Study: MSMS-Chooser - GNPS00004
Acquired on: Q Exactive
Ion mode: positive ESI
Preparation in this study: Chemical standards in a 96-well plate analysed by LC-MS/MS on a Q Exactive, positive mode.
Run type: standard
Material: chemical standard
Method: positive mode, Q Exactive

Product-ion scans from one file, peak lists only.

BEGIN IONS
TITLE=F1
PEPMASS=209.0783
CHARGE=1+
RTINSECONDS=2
67.9758 23
84.9605 26
86.0971 29
100.1125 41
121.0626 32
123.0808 27
126.1281 29
135.0806 30
149.0600 59
151.0756 40
153.0909 46
191.0683 36
193.1227 30
209.0787 999
END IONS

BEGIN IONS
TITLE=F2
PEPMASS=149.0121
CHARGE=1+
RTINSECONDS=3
65.0393 40
84.9604 999
93.0705 40
102.9708 178
105.9635 32
107.0859 50
120.9810 48
121.0288 236
121.1015 41
END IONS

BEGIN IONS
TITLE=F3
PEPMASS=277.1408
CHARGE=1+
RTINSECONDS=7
62.0591 33
100.1097 34
107.0856 45
123.0418 63
155.0475 36
160.9327 37
222.9094 42
235.1694 78
259.1161 37
262.9292 115
277.1413 999
END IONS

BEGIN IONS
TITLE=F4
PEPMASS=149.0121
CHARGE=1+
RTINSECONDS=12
56.9656 41
65.0394 32
84.9604 999
102.9709 206
120.9812 35
121.0288 167
END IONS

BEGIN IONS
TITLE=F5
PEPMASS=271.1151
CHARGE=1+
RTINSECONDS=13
70.8985 134
84.9604 195
123.0422 430
124.9102 144
125.0213 185
147.8981 160
170.0823 130
186.2222 202
197.0788 426
260.9339 177
271.1159 999
END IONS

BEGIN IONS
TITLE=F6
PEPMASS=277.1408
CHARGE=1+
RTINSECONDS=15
53.9860 33
85.1061 31
141.0900 34
146.8649 37
174.0226 33
219.0999 45
262.9289 142
277.1414 999
END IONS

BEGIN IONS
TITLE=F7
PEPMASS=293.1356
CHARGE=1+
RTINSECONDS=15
61.8933 38
116.9596 39
177.9174 49
191.2270 44
235.0496 46
235.0941 123
288.8387 46
293.1363 999
END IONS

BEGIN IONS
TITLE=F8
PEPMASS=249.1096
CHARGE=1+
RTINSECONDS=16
57.0751 39
84.9605 44
86.0970 38
125.9611 46
191.0686 69
195.8063 55
203.1043 127
213.1422 46
220.9062 46
221.2264 44
231.0992 51
249.1101 999
END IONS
